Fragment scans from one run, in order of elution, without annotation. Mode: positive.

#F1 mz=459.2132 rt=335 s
81.0316[7%]
85.0265[6%]
93.0704[5%]
127.0385[6%]
145.0476[7%]
149.0952[100%]
150.0972[7%]
167.1070[19%]
293.1417[12%]
311.1463[23%]

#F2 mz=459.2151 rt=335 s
85.0264[7%]
121.1018[8%]
127.0389[8%]
145.0510[8%]
147.0469[12%]
149.0967[100%]
150.1013[7%]
167.1033[17%]
293.1402[10%]
311.1483[24%]

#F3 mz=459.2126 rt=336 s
85.0303[14%]
127.0389[8%]
137.0586[9%]
145.0543[6%]
147.0437[19%]
149.0959[100%]
150.0990[12%]
167.1063[28%]
293.1346[13%]
311.1517[18%]

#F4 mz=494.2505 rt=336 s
147.0820[11%]
149.0963[100%]
150.1034[13%]
165.0551[11%]
167.1065[26%]
293.1354[22%]
311.1496[39%]
312.1489[13%]
313.1485[12%]
475.1990[10%]

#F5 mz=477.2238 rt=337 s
81.0696[8%]
121.1018[14%]
147.0839[9%]
149.0953[100%]
150.0981[13%]
163.0396[10%]
167.1083[39%]
293.1396[16%]
311.1467[44%]
329.1664[9%]

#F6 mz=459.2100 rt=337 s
85.0278[6%]
127.0386[6%]
137.0580[10%]
145.0506[8%]
149.0957[100%]
150.1013[9%]
167.1090[16%]
293.1383[14%]
311.1460[22%]
312.1576[6%]

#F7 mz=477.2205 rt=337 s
69.0361[6%]
81.0705[7%]
121.0980[12%]
149.0957[100%]
150.1091[10%]
167.1059[50%]
293.1432[10%]
311.1498[56%]
312.1496[11%]
329.1605[12%]

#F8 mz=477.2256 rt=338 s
113.0560[8%]
149.0966[100%]
150.0975[13%]
163.0376[13%]
167.1074[49%]
168.1102[7%]
293.1326[19%]
311.1479[49%]
312.1570[8%]
329.1632[20%]

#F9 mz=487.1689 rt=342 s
145.0289[4%]
149.0969[11%]
177.0557[100%]
178.0650[4%]
279.0733[4%]
321.0883[4%]
322.0924[4%]
339.1090[10%]
340.1028[4%]

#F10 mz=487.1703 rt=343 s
127.0575[4%]
149.0936[7%]
160.0942[5%]
177.0548[100%]
178.0576[12%]
195.0613[4%]
321.1053[6%]
322.0982[4%]
339.1065[12%]
339.1579[9%]

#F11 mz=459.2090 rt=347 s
93.0702[5%]
121.0992[6%]
127.0399[6%]
137.0591[5%]
145.0541[5%]
149.0957[100%]
150.0988[12%]
167.1058[22%]
293.1370[11%]
311.1488[27%]

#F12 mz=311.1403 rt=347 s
69.0348[9%]
79.0545[18%]
81.0321[21%]
86.0369[8%]
93.0695[55%]
111.0446[8%]
121.0990[39%]
125.0595[8%]
149.0940[100%]
167.1063[21%]

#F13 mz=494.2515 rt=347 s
81.0709[11%]
149.0960[94%]
150.0962[11%]
167.1061[63%]
293.1366[18%]
311.1490[100%]
312.1529[15%]
329.1581[34%]
330.1636[9%]
333.0598[17%]

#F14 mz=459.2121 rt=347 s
85.0277[4%]
121.0992[8%]
127.0402[6%]
145.0524[4%]
149.0959[100%]
150.1008[14%]
167.1074[25%]
293.1392[13%]
311.1498[31%]
312.1499[7%]

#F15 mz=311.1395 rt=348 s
69.0325[8%]
79.0538[21%]
81.0341[17%]
85.0278[8%]
93.0694[50%]
109.0283[9%]
111.0456[8%]
121.1000[45%]
149.0964[100%]
167.1069[17%]

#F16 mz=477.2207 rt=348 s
81.0693[10%]
121.1018[12%]
149.0959[100%]
150.1017[10%]
163.0396[14%]
167.1055[48%]
293.1371[15%]
311.1467[46%]
312.1532[11%]
329.1593[18%]

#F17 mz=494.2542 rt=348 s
81.0703[13%]
149.0964[100%]
150.1013[12%]
167.1073[60%]
168.1134[9%]
293.1362[11%]
311.1483[73%]
312.1521[18%]
329.1548[32%]
333.0568[14%]

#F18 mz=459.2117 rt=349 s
85.0287[3%]
93.0706[5%]
121.1015[5%]
127.0381[4%]
149.0955[100%]
150.0980[10%]
167.1070[21%]
293.1384[10%]
311.1482[22%]
312.1517[6%]

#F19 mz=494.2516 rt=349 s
81.0717[9%]
97.0263[6%]
149.0977[100%]
150.0962[11%]
167.1060[49%]
293.1367[10%]
311.1489[74%]
312.1551[15%]
329.1650[20%]
333.0606[10%]

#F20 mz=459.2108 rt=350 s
93.0689[3%]
121.0996[6%]
127.0395[6%]
149.0959[100%]
150.1008[9%]
167.1063[25%]
168.1094[3%]
293.1359[14%]
311.1465[30%]
312.1502[5%]

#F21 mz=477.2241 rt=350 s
81.0698[11%]
121.0998[5%]
149.0959[100%]
150.1011[8%]
163.0394[27%]
167.1060[49%]
293.1396[15%]
311.1491[44%]
325.0852[6%]
329.1572[26%]

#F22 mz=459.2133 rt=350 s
85.0284[4%]
121.1022[4%]
127.0436[4%]
131.0699[4%]
149.0959[100%]
150.1001[10%]
167.1072[16%]
293.1381[10%]
311.1488[26%]
312.1509[5%]

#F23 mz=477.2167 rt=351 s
81.0693[20%]
121.1024[11%]
149.0967[100%]
150.1007[14%]
163.0380[36%]
167.1068[53%]
168.1111[9%]
293.1400[18%]
311.1482[65%]
329.1600[29%]

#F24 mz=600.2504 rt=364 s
163.0577[3%]
233.1098[3%]
249.1133[100%]
250.1161[21%]
251.1260[4%]
267.1272[18%]

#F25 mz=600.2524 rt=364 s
179.0479[4%]
237.1086[3%]
249.1147[100%]
250.1169[22%]
251.1215[3%]
267.1273[12%]
268.2310[3%]

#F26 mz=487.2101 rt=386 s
93.0777[5%]
97.0301[5%]
123.1115[5%]
149.0980[100%]
150.0983[12%]
167.1060[14%]
167.1711[5%]
177.0694[5%]
293.1346[5%]
311.1519[7%]

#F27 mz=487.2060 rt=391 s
93.0676[2%]
121.1030[5%]
149.0961[100%]
150.0977[13%]
167.1074[9%]
293.1395[10%]
311.1511[7%]
312.1491[2%]

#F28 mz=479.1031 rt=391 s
81.0314[5%]
85.0280[15%]
97.0297[5%]
109.0288[4%]
127.0400[5%]
150.0974[5%]
317.0664[100%]
318.0690[24%]
319.0690[8%]
339.0751[5%]

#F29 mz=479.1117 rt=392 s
61.0323[3%]
85.0303[11%]
109.0333[3%]
127.0397[4%]
145.0493[3%]
149.0934[5%]
317.0666[100%]
318.0692[17%]
319.1272[3%]
329.1532[3%]

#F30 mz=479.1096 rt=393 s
85.0297[10%]
87.0449[6%]
91.0392[3%]
97.0273[4%]
127.0348[4%]
145.0585[6%]
149.0919[6%]
317.0654[100%]
318.0717[18%]
319.0780[3%]

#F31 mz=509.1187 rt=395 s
85.0295[10%]
97.0302[3%]
127.0374[4%]
145.0471[4%]
149.0918[2%]
347.0766[100%]
348.0791[16%]
349.0905[2%]

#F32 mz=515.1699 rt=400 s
145.0242[6%]
147.0429[12%]
149.0957[5%]
163.0338[4%]
169.1205[6%]
177.0544[100%]
178.0579[11%]
293.1407[4%]
311.1515[4%]
339.1137[5%]

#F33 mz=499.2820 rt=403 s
81.0709[20%]
121.1028[15%]
135.1159[21%]
149.0960[100%]
150.0966[12%]
167.1055[74%]
293.1361[20%]
311.1486[34%]
312.1478[10%]
329.1629[45%]

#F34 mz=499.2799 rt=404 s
81.0714[24%]
121.1011[9%]
135.1206[10%]
149.0957[100%]
153.1318[8%]
167.1060[64%]
168.1107[9%]
311.1472[36%]
312.1562[10%]
329.1591[42%]

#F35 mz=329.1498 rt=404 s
79.0547[9%]
81.0334[10%]
81.0691[19%]
93.0707[14%]
111.0439[16%]
121.1028[36%]
149.0961[100%]
167.1058[12%]
293.1311[9%]
293.1786[10%]

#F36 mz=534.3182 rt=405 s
121.0978[10%]
135.1165[53%]
149.0971[65%]
153.1287[11%]
167.1080[100%]
293.1453[11%]
311.1491[88%]
312.1484[21%]
329.1591[78%]
330.1627[27%]

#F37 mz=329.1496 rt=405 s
81.0687[25%]
85.0276[13%]
93.0705[17%]
97.0284[9%]
109.0283[9%]
111.0407[10%]
121.1000[21%]
149.0952[100%]
167.1030[11%]
293.1381[14%]

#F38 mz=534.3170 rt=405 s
81.0689[21%]
135.1162[27%]
149.0961[74%]
153.1332[15%]
167.1074[100%]
171.1372[14%]
311.1508[77%]
312.1506[24%]
329.1622[81%]
330.1601[16%]

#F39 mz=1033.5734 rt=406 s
135.1160[29%]
136.1196[12%]
311.1499[39%]
329.1622[84%]
330.1613[22%]
347.1677[33%]
481.2817[19%]
499.2876[100%]
500.2905[35%]
517.3061[15%]

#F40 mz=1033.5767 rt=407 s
135.1156[40%]
311.1511[21%]
329.1611[100%]
330.1717[15%]
347.1686[24%]
481.2793[17%]
499.2915[98%]
500.2965[27%]
501.3138[8%]
517.3167[7%]

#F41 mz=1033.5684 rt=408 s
135.1169[41%]
311.1475[26%]
329.1599[94%]
330.1589[13%]
347.1675[23%]
481.2848[19%]
499.2936[100%]
500.2977[33%]
501.2906[8%]
517.3082[11%]

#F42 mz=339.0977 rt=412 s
106.0371[7%]
109.0230[7%]
145.0275[22%]
146.0254[5%]
177.0537[100%]
178.0624[12%]
195.0769[7%]

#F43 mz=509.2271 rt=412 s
135.1177[5%]
145.0317[3%]
177.0557[100%]
178.0612[11%]
195.0650[5%]
321.0974[6%]
331.0813[4%]
332.0831[4%]
339.1078[14%]
340.1039[4%]

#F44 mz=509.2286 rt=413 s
135.1165[4%]
145.0294[3%]
177.0547[100%]
178.0598[10%]
195.0671[4%]
321.0959[6%]
331.0862[10%]
332.0840[6%]
339.1053[14%]
340.1003[3%]

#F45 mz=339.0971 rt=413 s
73.0250[6%]
81.0321[11%]
85.0281[10%]
99.0444[4%]
117.0323[11%]
145.0295[35%]
149.0601[4%]
177.0542[100%]
178.0606[13%]

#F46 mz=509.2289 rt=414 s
135.1160[6%]
145.0279[4%]
177.0552[100%]
178.0591[10%]
195.0672[3%]
321.0947[5%]
331.0817[11%]
332.0868[6%]
339.1045[10%]
340.1102[4%]

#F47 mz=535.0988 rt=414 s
85.0299[14%]
97.0244[14%]
109.0298[11%]
127.0398[15%]
149.0973[15%]
167.1079[32%]
287.0548[100%]
288.0569[33%]
311.1522[27%]
329.1522[22%]

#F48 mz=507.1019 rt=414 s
135.1161[3%]
145.0269[3%]
177.0544[100%]
178.0571[3%]
195.0697[3%]
321.0963[4%]
331.0821[54%]
332.0855[11%]
339.1054[17%]
507.1092[2%]

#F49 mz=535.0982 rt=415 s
85.0288[12%]
109.0282[14%]
127.0390[9%]
135.1138[7%]
149.0959[13%]
159.0273[13%]
167.1096[17%]
287.0549[100%]
288.0576[23%]
311.1483[16%]

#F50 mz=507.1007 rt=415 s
135.1162[4%]
145.0299[3%]
177.0559[100%]
178.0589[7%]
195.0671[6%]
321.1032[4%]
331.0816[68%]
332.0848[12%]
339.1108[15%]
507.1077[4%]

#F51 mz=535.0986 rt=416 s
85.0280[10%]
109.0300[8%]
127.0396[16%]
145.0473[10%]
149.0959[6%]
159.0295[11%]
287.0551[100%]
288.0558[25%]
311.1460[6%]
329.1588[9%]

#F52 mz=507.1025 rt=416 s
135.1156[4%]
145.0302[4%]
177.0544[98%]
177.1170[3%]
178.0570[7%]
195.0632[4%]
321.0931[4%]
331.0813[100%]
332.0836[16%]
339.1084[11%]

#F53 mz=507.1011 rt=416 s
135.1170[4%]
177.0539[73%]
178.0583[4%]
195.0674[3%]
321.0988[7%]
331.0815[100%]
332.0852[22%]
333.0865[7%]
339.1111[11%]
347.0829[2%]

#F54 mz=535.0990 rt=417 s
85.0277[9%]
105.0160[7%]
109.0298[5%]
127.0391[17%]
145.0494[8%]
159.0303[5%]
167.1056[6%]
287.0556[100%]
288.0575[14%]
311.1497[7%]

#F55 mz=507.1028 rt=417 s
149.0961[2%]
177.0551[35%]
178.0630[2%]
195.0713[2%]
321.0974[4%]
331.0821[100%]
332.0874[23%]
333.0865[5%]
339.1044[4%]
339.1615[3%]

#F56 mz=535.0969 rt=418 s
85.0295[13%]
105.0174[6%]
109.0285[6%]
127.0393[19%]
145.0508[6%]
149.0981[8%]
159.0322[10%]
287.0557[100%]
288.0570[14%]
311.1470[6%]

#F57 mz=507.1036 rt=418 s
177.0549[24%]
331.0815[100%]
332.0874[19%]
333.0766[3%]
339.1078[4%]

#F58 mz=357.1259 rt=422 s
83.0790[3%]
137.0608[100%]
138.0646[12%]
143.0498[7%]
151.0379[25%]
163.0349[3%]
177.0588[4%]
203.0686[5%]
205.0861[4%]
327.1228[9%]

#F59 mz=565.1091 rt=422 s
81.0361[5%]
85.0305[10%]
105.0151[8%]
109.0294[10%]
127.0402[9%]
145.0448[6%]
159.0312[9%]
317.0661[100%]
318.0677[19%]
319.0666[5%]

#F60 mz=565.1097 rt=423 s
85.0289[9%]
99.0437[5%]
105.0193[7%]
109.0287[7%]
127.0399[20%]
145.0495[8%]
159.0290[10%]
317.0672[100%]
318.0648[17%]
319.1001[5%]

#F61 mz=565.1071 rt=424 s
85.0284[10%]
87.0081[3%]
109.0297[5%]
127.0404[15%]
145.0496[8%]
159.0286[6%]
231.0466[5%]
317.0667[100%]
318.0684[23%]
319.0761[3%]

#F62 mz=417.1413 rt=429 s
167.0709[100%]
168.0767[12%]
173.0630[18%]
181.0506[32%]
205.0871[5%]
233.0756[9%]
235.0921[12%]
387.1313[9%]

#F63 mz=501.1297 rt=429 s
119.0524[4%]
147.0440[100%]
148.0489[12%]
163.0391[45%]
303.0891[6%]
319.0806[3%]
320.0787[3%]
321.1184[5%]

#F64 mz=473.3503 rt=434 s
85.0633[53%]
159.1166[100%]
160.1218[19%]
161.1331[13%]
163.1169[13%]
177.1283[33%]
191.1783[20%]
201.1645[65%]
219.1754[31%]
237.1837[62%]

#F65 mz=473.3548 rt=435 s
85.0646[73%]
159.1174[100%]
163.1136[22%]
177.0585[27%]
177.1276[39%]
191.1790[24%]
201.1661[72%]
219.1741[49%]
237.1860[75%]
238.1876[19%]

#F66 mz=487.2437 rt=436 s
85.0262[5%]
93.0719[6%]
109.0250[7%]
141.0875[13%]
149.0972[100%]
150.0990[10%]
167.1192[20%]
293.1358[5%]
311.1458[33%]
312.1426[6%]

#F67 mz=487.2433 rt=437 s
111.0479[12%]
121.0977[7%]
141.0951[8%]
149.0955[100%]
159.1098[9%]
167.1074[27%]
168.1147[7%]
293.1436[10%]
311.1479[22%]
312.1456[10%]

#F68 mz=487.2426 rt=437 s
121.1040[9%]
141.0885[19%]
149.0962[100%]
150.1025[10%]
159.1021[4%]
167.1036[23%]
177.0537[6%]
293.1453[17%]
311.1506[25%]
312.1524[12%]

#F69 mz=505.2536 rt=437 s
81.0697[16%]
141.0914[8%]
149.0955[100%]
150.0997[20%]
159.1013[13%]
163.0363[12%]
167.1056[41%]
311.1475[35%]
312.1521[12%]
329.1628[19%]

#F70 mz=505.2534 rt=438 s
81.0693[22%]
121.0988[10%]
141.0938[14%]
149.0957[100%]
150.0980[12%]
163.0415[14%]
167.1076[57%]
311.1497[46%]
312.1570[11%]
329.1543[19%]

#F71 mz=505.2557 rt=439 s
81.0696[16%]
141.0912[15%]
149.0966[100%]
150.0984[12%]
159.1008[12%]
163.0395[14%]
167.1059[45%]
293.1374[13%]
311.1512[59%]
329.1528[24%]

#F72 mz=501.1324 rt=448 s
119.0503[2%]
147.0441[100%]
148.0479[10%]
149.0899[2%]
163.0392[42%]
164.0399[5%]
321.0946[3%]

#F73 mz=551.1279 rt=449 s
109.0278[9%]
127.0413[11%]
145.0447[16%]
177.0520[48%]
179.0718[34%]
187.0614[24%]
195.0628[44%]
197.0784[19%]
347.0781[100%]
348.0774[16%]

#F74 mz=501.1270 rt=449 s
119.0484[4%]
147.0439[100%]
148.0479[10%]
163.0397[43%]
164.0432[5%]

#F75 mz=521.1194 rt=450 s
81.0323[5%]
85.0294[4%]
97.0286[3%]
109.0280[12%]
127.0382[15%]
128.0423[4%]
145.0576[4%]
187.0619[20%]
317.0671[100%]
318.0671[17%]

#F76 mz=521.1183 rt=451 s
69.0322[4%]
81.0312[3%]
85.0289[4%]
109.0294[13%]
127.0394[8%]
187.0613[16%]
317.0650[100%]
318.0692[18%]
318.1234[6%]
319.0707[3%]

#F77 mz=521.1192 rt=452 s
69.0338[5%]
81.0327[6%]
85.0287[5%]
97.0299[5%]
109.0284[11%]
127.0390[18%]
145.0495[4%]
187.0597[21%]
317.0646[100%]
318.0706[17%]

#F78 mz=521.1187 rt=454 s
69.0318[4%]
81.0342[4%]
85.0288[8%]
109.0276[10%]
127.0385[11%]
145.0470[4%]
187.0611[17%]
317.0675[100%]
318.0687[16%]
319.0811[3%]

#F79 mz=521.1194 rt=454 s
69.0342[3%]
81.0326[6%]
85.0284[4%]
109.0279[11%]
127.0374[19%]
145.0504[6%]
163.0401[4%]
187.0622[18%]
317.0664[100%]
318.0663[17%]

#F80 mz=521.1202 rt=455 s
69.0335[7%]
81.0319[6%]
85.0273[6%]
97.0315[6%]
109.0271[23%]
127.0400[21%]
163.0397[10%]
187.0590[30%]
317.0672[100%]
318.0676[27%]

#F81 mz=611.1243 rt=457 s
147.0450[100%]
148.0446[15%]
165.0514[5%]
177.0557[4%]
303.0500[27%]
304.0536[7%]
309.0986[5%]
309.1315[7%]
319.0558[4%]
345.1104[4%]

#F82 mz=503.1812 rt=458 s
119.0517[5%]
120.8547[4%]
147.0437[100%]
148.0467[27%]
149.0484[4%]
163.0390[73%]
164.0374[15%]
177.0555[5%]
319.0801[6%]
321.1245[4%]

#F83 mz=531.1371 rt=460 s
81.0702[2%]
145.0276[6%]
149.0947[4%]
163.0404[10%]
177.0542[100%]
177.1194[2%]
178.0569[14%]
329.1624[3%]

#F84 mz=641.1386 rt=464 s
145.0272[5%]
149.0984[4%]
177.0547[100%]
178.0583[13%]
303.0493[16%]
304.0566[4%]
321.0971[12%]
339.1011[11%]
339.1914[4%]
340.1130[4%]

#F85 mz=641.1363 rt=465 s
145.0312[2%]
177.0547[100%]
178.0567[12%]
303.0461[21%]
303.2514[2%]
304.0478[2%]
321.0912[7%]
339.1114[12%]
340.1115[3%]

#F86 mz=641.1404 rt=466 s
145.0329[3%]
177.0544[100%]
178.0566[12%]
303.0503[14%]
304.0556[2%]
321.1006[9%]
339.1091[12%]
340.1132[2%]

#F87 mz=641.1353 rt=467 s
145.0286[5%]
177.0546[100%]
178.0599[12%]
303.0495[14%]
304.0671[2%]
321.0974[8%]
322.0977[3%]
339.1075[13%]

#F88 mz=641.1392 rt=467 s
145.0301[3%]
163.0371[3%]
177.0554[100%]
178.0584[15%]
303.0493[12%]
321.1036[6%]
339.1066[13%]
340.1091[2%]

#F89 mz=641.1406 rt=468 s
145.0288[4%]
163.0367[3%]
177.0547[100%]
178.0610[8%]
195.0658[2%]
303.0518[11%]
321.0966[8%]
322.0989[2%]
339.1057[11%]
340.1117[3%]

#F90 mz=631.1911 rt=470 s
81.0704[35%]
121.1021[11%]
149.0955[72%]
150.0981[9%]
167.1065[78%]
293.1404[24%]
303.0483[100%]
304.0601[17%]
311.1505[22%]
329.1631[23%]

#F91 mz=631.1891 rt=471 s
81.0693[32%]
121.1004[11%]
149.0961[100%]
150.0978[8%]
167.1058[78%]
293.1372[18%]
303.0509[73%]
304.0523[11%]
311.1499[22%]
329.1591[27%]

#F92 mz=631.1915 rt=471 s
81.0711[32%]
121.1001[12%]
149.0955[100%]
150.1012[9%]
167.1067[81%]
293.1389[22%]
303.0496[86%]
304.0531[20%]
311.1495[33%]
329.1590[33%]

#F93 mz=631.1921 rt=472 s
81.0700[35%]
121.1009[15%]
149.0960[100%]
150.1012[12%]
167.1070[83%]
293.1390[20%]
303.0501[93%]
304.0499[16%]
311.1474[35%]
329.1606[40%]

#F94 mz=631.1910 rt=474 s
81.0699[34%]
121.1020[11%]
149.0961[90%]
167.1066[83%]
168.1094[8%]
293.1370[22%]
303.0515[100%]
304.0548[17%]
311.1505[29%]
329.1598[29%]

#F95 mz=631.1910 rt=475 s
81.0699[36%]
121.1012[12%]
149.0958[100%]
150.1014[10%]
167.1066[76%]
293.1389[23%]
303.0491[94%]
304.0541[12%]
311.1491[27%]
329.1587[34%]

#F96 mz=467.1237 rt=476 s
107.0486[4%]
119.0541[4%]
147.0458[100%]
147.1209[3%]
148.0482[13%]
209.0968[5%]
303.0945[12%]
304.0825[5%]

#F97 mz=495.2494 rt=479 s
81.0707[22%]
121.1002[8%]
133.1259[5%]
139.1096[6%]
149.0957[100%]
150.1010[9%]
167.1096[19%]
181.1616[6%]
293.1395[5%]
311.1516[5%]

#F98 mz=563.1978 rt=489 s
147.0437[100%]
148.0488[8%]
149.0959[32%]
177.0539[9%]
221.0780[12%]
223.1291[12%]
323.0736[30%]
325.1317[7%]
397.1125[8%]
399.1604[10%]

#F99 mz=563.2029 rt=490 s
147.0445[100%]
148.0503[8%]
149.0948[34%]
221.0851[7%]
223.1335[16%]
323.0722[34%]
324.0804[6%]
325.1261[10%]
397.1081[8%]
399.1718[8%]

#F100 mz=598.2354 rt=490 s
147.0438[100%]
149.0947[19%]
221.0857[9%]
223.1370[8%]
241.1464[20%]
323.0752[40%]
325.1280[14%]
369.1801[8%]
397.1292[10%]
399.1625[14%]

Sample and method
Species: Eremophila youngii
Mass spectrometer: micrOTOF-Q II
This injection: phylogenetic clade: h3; material: leaf extract; setting: eremean
Project: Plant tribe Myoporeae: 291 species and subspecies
